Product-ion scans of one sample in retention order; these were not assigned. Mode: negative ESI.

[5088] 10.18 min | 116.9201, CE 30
{"peak_list": [[66.0085,20.9],[73.0281,7.2],[90.0086,8.3],[99.9248,100.0],[100.9248,9.2]]}

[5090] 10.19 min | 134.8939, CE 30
{"peak_list": [[99.9244,3.5],[134.8940,100.0]]}

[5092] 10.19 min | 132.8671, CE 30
{"peak_list": [[65.9970,2.1],[68.9946,90.0],[106.0398,2.0],[112.9846,33.4],[115.9198,27.8],[132.8672,100.0]]}

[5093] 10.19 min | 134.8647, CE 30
{"peak_list": [[99.9249,46.5],[134.8652,100.0]]}

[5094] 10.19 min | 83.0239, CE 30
{"peak_list": [[53.2471,1.7],[56.5965,1.9],[57.7462,1.9],[66.9581,5.3],[75.5574,2.0],[83.0240,100.0]]}

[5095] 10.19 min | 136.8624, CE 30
{"peak_list": [[66.0084,8.3],[80.9637,4.7],[93.0338,5.6],[99.9246,34.9],[108.0210,6.7],[109.0507,5.0],[125.9478,4.6],[136.8624,100.0]]}

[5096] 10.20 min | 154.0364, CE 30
{"peak_list": [[53.0242,5.3],[53.8947,4.8],[85.0033,77.5],[87.9992,60.8],[127.0255,100.0],[132.0340,6.4],[154.0372,9.9]]}

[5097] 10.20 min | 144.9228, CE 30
{"peak_list": [[62.9874,4.4],[80.9946,90.7],[88.0309,5.1],[99.0804,5.0],[101.0595,4.5],[115.9199,100.0],[118.0153,9.5]]}

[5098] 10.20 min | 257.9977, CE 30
{"peak_list": [[56.3788,43.0],[58.8798,37.3],[59.3641,42.3],[65.5621,40.7],[66.3685,42.6],[92.6269,84.6],[105.5482,51.1],[119.7114,50.0],[165.1298,88.7],[165.1416,52.2],[237.9917,100.0]]}

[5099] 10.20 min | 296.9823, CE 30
{"peak_list": [[68.9945,46.1],[86.0601,9.7],[112.9846,100.0],[165.0508,8.7],[165.1084,9.1],[165.1295,13.2],[224.8469,8.3],[251.2389,50.4]]}

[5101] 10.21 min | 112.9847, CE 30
{"peak_list": [[68.9946,100.0],[112.9848,3.5]]}

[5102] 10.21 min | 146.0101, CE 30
{"peak_list": [[61.9872,100.0],[116.9198,2.2],[146.0104,4.5]]}

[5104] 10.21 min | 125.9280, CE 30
{"peak_list": [[54.7880,2.2],[61.9868,2.3],[73.3840,2.0],[80.2692,2.2],[123.2004,2.3],[125.9281,100.0]]}

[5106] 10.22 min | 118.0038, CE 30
{"peak_list": [[66.0086,100.0],[100.9250,12.3],[118.0044,16.3]]}

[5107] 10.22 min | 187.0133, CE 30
{"peak_list": [[53.0546,40.9],[64.0164,49.4],[123.0958,61.7],[125.0963,95.7],[141.1582,56.6],[144.0074,100.0],[165.1302,97.9]]}

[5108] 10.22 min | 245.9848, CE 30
{"peak_list": [[61.9872,100.0],[72.4561,6.4],[79.8662,6.5],[92.6284,9.5],[120.5337,6.1],[165.1363,6.3],[203.3502,6.7],[210.0975,6.5],[211.3470,7.9]]}

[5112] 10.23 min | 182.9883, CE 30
{"peak_list": [[68.9946,58.0],[112.9847,100.0]]}

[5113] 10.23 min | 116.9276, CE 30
{"peak_list": [[66.0086,8.2],[73.0284,0.7],[90.0087,1.8],[99.9249,24.7],[100.9250,2.7],[116.9277,100.0]]}

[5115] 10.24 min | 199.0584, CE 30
{"peak_list": [[61.9872,100.0],[164.8364,2.5],[165.1309,3.8],[165.1798,2.6],[185.8717,2.6]]}

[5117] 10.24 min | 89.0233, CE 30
{"peak_list": [[54.0707,4.5],[87.0245,4.8],[87.0299,8.3],[89.0235,100.0]]}

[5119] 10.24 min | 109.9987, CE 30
{"peak_list": [[52.5473,4.3],[73.5711,5.0],[109.9987,100.0]]}

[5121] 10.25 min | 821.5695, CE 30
{"peak_list": [[61.9115,3.3],[61.9871,100.0],[83.9049,2.7],[165.1313,5.9],[165.1797,4.3],[281.2482,7.3],[308.3142,3.7],[351.4201,3.3],[540.9197,3.3],[660.5167,5.5]]}

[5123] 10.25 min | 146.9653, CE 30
{"peak_list": [[61.9872,100.0]]}

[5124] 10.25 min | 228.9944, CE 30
{"peak_list": [[66.0694,4.3],[68.9944,25.8],[112.9847,100.0],[165.1289,11.0],[182.9883,25.0]]}

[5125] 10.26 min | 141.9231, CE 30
{"peak_list": [[99.9248,100.0],[100.9247,5.2],[109.9329,7.9],[141.9232,6.0]]}

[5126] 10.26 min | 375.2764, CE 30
{"peak_list": [[165.1339,100.0],[223.1947,98.6],[227.8308,83.8],[231.8680,75.2],[250.1163,87.0]]}

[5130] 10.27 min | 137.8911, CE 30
{"peak_list": [[62.8892,3.5],[77.9643,3.4],[87.9352,3.6],[96.9590,25.4],[96.9647,4.1],[108.0209,18.1],[109.0749,4.0],[137.8912,100.0]]}

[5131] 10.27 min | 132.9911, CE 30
{"peak_list": [[68.9946,100.0],[90.0086,2.2],[106.0398,2.3],[112.9846,26.3],[115.0028,2.0],[115.9199,21.0]]}

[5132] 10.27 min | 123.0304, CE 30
{"peak_list": [[51.0319,12.4],[60.9132,12.6],[65.9974,25.6],[79.9560,24.4],[96.0192,100.0]]}

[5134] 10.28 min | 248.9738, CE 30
{"peak_list": [[83.1046,10.5],[121.0166,9.6],[165.1302,22.5],[211.7646,9.7],[243.2591,11.8],[248.9740,100.0]]}

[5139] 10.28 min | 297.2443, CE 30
{"peak_list": [[68.9945,25.6],[74.8885,8.6],[112.9845,100.0],[120.9100,10.6],[165.1333,17.1],[170.0016,10.1],[238.7319,10.7],[251.2397,43.1],[255.7911,13.3],[297.2454,95.3]]}

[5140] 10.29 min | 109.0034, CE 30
{"peak_list": [[57.5130,21.3],[63.0396,21.3],[67.6467,21.5],[71.1867,21.9],[73.4067,23.1],[81.9924,100.0]]}

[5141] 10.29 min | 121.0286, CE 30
{"peak_list": [[50.0102,9.0],[61.9870,46.1],[93.0337,13.7],[121.0287,100.0]]}

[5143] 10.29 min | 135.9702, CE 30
{"peak_list": [[65.0132,17.9],[65.9973,11.5],[66.0084,52.3],[80.9641,23.8],[93.0192,31.9],[99.9245,43.0],[100.9249,23.4],[109.0506,15.6],[135.9704,100.0]]}

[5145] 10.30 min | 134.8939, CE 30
{"peak_list": [[99.9249,3.1],[134.8940,100.0]]}

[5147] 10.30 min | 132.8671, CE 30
{"peak_list": [[68.9946,77.2],[90.0087,1.9],[106.0404,2.7],[112.9847,26.9],[115.9198,24.1],[132.8671,100.0]]}

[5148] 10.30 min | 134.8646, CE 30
{"peak_list": [[99.9248,44.5],[134.8652,100.0]]}

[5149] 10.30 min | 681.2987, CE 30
{"peak_list": [[55.9458,33.4],[61.9777,38.6],[63.9980,37.8],[78.9578,86.7],[165.1196,72.6],[192.0568,44.3],[432.1155,60.6],[660.4683,100.0]]}

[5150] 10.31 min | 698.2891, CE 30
{"peak_list": [[61.9871,100.0],[113.9856,2.8],[165.1244,2.7],[192.0612,2.7],[221.7525,3.1],[266.3254,2.9],[343.9962,2.7],[443.0653,2.7],[535.8040,3.5],[564.4039,3.5],[593.1399,3.4],[693.1966,3.0]]}

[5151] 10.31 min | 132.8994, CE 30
{"peak_list": [[68.9945,100.0],[112.9845,29.9],[115.0028,3.2],[115.9198,27.1],[132.8994,84.7]]}

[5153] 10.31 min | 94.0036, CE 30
{"peak_list": [[64.9193,81.0],[66.0084,83.5],[77.0494,82.8],[87.0746,100.0],[94.0036,95.7]]}

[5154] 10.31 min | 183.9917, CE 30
{"peak_list": [[68.9946,100.0],[69.9979,24.5],[90.0086,33.3],[112.9848,90.8],[113.9883,70.5],[165.1117,8.1]]}

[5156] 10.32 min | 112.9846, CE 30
{"peak_list": [[68.9946,100.0],[112.9847,3.2]]}

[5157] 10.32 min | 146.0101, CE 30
{"peak_list": [[61.9872,100.0],[146.0100,4.9]]}

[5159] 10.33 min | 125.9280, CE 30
{"peak_list": [[54.0090,1.6],[62.0546,1.7],[67.0169,1.9],[96.1229,2.0],[96.9594,1.8],[107.9007,2.2],[125.9281,100.0]]}

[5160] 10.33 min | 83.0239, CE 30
{"peak_list": [[53.2194,2.3],[54.7916,2.0],[58.2605,2.2],[66.9578,11.4],[72.4598,2.4],[83.0239,100.0]]}

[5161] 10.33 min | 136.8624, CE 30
{"peak_list": [[65.9971,8.6],[66.0085,7.6],[99.9247,40.4],[136.8626,100.0]]}

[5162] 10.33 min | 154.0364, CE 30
{"peak_list": [[64.9380,5.9],[85.0033,76.0],[87.0285,6.4],[87.9993,71.4],[103.9941,6.5],[127.0256,100.0],[132.8967,7.0],[154.0379,9.6]]}

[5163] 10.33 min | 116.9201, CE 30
{"peak_list": [[66.0086,16.8],[73.0283,2.5],[90.0085,9.1],[99.9248,100.0],[100.9248,9.3]]}

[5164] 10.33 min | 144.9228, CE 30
{"peak_list": [[62.9875,6.5],[63.9705,3.8],[66.0085,5.7],[79.9562,8.1],[80.9641,5.4],[80.9946,100.0],[93.8695,3.6],[94.0041,4.2],[115.9199,79.8],[118.0147,4.3]]}

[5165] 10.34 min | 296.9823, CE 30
{"peak_list": [[68.9944,76.3],[112.9846,100.0],[138.0462,9.3],[165.0622,12.4],[165.1134,21.0],[167.9382,10.4],[177.8193,9.7],[181.8743,10.8],[251.2391,17.0]]}

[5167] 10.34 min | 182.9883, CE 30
{"peak_list": [[68.9946,61.5],[112.9847,100.0]]}

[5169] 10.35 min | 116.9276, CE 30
{"peak_list": [[66.0086,7.5],[73.0284,0.7],[90.0086,2.0],[99.9249,23.8],[100.9248,2.5],[115.0680,0.6],[116.9277,100.0]]}

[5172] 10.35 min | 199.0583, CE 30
{"peak_list": [[61.9872,100.0],[165.1313,3.3]]}

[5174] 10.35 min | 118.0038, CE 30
{"peak_list": [[66.0086,100.0],[100.9250,16.6],[118.0039,20.6]]}

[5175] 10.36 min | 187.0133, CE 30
{"peak_list": [[73.8968,55.5],[125.0970,74.2],[125.8995,47.6],[126.1605,57.7],[126.9250,48.3],[165.1330,100.0],[165.1785,60.9],[187.0157,60.6]]}

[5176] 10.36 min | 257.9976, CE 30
{"peak_list": [[51.0487,17.0],[84.9003,17.3],[113.1400,22.7],[165.1337,38.2],[237.9922,100.0],[257.9985,27.0]]}

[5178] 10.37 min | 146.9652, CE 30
{"peak_list": [[61.9872,100.0]]}

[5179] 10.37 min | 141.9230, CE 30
{"peak_list": [[99.9248,100.0],[100.9247,6.3],[109.9329,10.8],[141.9233,4.7]]}

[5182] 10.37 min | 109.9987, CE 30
{"peak_list": [[59.9023,3.5],[66.0085,5.5],[89.6021,3.9],[99.3444,4.6],[109.9987,100.0]]}

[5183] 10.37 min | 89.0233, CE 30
{"peak_list": [[52.1393,4.9],[54.0657,5.0],[55.3353,4.7],[89.0233,100.0]]}

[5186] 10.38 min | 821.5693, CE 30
{"peak_list": [[61.9872,100.0],[69.9101,2.4],[93.1280,2.5],[116.9277,3.6],[149.8237,3.3],[153.8231,4.1],[165.1337,5.8],[281.2495,6.2],[432.0763,4.0],[660.5309,6.2],[675.4256,4.2],[768.2100,4.8],[787.9819,3.9]]}

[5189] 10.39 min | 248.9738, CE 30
{"peak_list": [[51.0104,6.4],[106.8545,7.6],[108.1396,8.2],[159.9147,8.6],[165.1218,10.0],[248.9743,100.0]]}

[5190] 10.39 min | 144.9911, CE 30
{"peak_list": [[62.9875,7.7],[67.9778,4.0],[80.9947,100.0],[115.9199,93.8],[118.0147,5.2],[137.1797,4.9],[144.9897,5.0]]}

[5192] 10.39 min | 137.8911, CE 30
{"peak_list": [[77.9643,4.6],[96.9590,38.5],[108.0208,9.6],[137.8913,100.0]]}

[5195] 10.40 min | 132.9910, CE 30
{"peak_list": [[68.9946,100.0],[90.0085,3.5],[106.0403,3.1],[112.9845,31.0],[115.0028,3.8],[115.9196,30.8],[116.9205,2.5]]}

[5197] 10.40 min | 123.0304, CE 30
{"peak_list": [[68.7112,8.4],[76.6970,8.0],[79.9560,13.7],[82.7190,9.6],[91.9422,10.8],[96.0193,100.0],[113.7937,9.7]]}

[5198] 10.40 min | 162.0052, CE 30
{"peak_list": [[61.9871,8.3],[66.0085,8.8],[115.9198,100.0],[116.9200,6.9],[118.0151,16.4],[118.9919,2.8]]}

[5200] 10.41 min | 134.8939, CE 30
{"peak_list": [[99.9251,3.4],[134.8939,100.0]]}

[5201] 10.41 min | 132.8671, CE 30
{"peak_list": [[65.9972,2.9],[68.9946,76.4],[77.1084,1.6],[82.0479,1.8],[90.0087,1.7],[106.0402,1.8],[112.9847,31.0],[115.0025,2.0],[115.9198,27.3],[132.8672,100.0]]}

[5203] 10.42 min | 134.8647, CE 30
{"peak_list": [[99.9248,59.5],[134.8653,100.0]]}

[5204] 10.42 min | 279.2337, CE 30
{"peak_list": [[131.0752,1.7],[155.1391,2.1],[156.9752,2.5],[165.1208,3.0],[218.8879,1.9],[279.2340,100.0]]}

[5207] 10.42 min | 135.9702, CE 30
{"peak_list": [[65.0132,29.5],[65.9971,10.3],[66.0084,38.2],[80.9643,13.7],[93.0195,29.3],[99.9246,40.4],[100.9249,16.0],[109.0514,7.2],[135.9704,100.0]]}

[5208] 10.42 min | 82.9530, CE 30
{"peak_list": [[66.9580,5.6],[82.9530,100.0]]}

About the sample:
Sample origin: Homo sapiens
MS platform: Thermo Q Exactive Orbitrap
Sample: strain: 5637 bladder cancer cell line; method: negative mode, reversed phase; treatment: normoxia (control); time: 24 h; material: cultured cells; chromatography: Reversed phase; Acquity UPLC HSS T3 (150 x 2.1mm,1.8um)
Dataset: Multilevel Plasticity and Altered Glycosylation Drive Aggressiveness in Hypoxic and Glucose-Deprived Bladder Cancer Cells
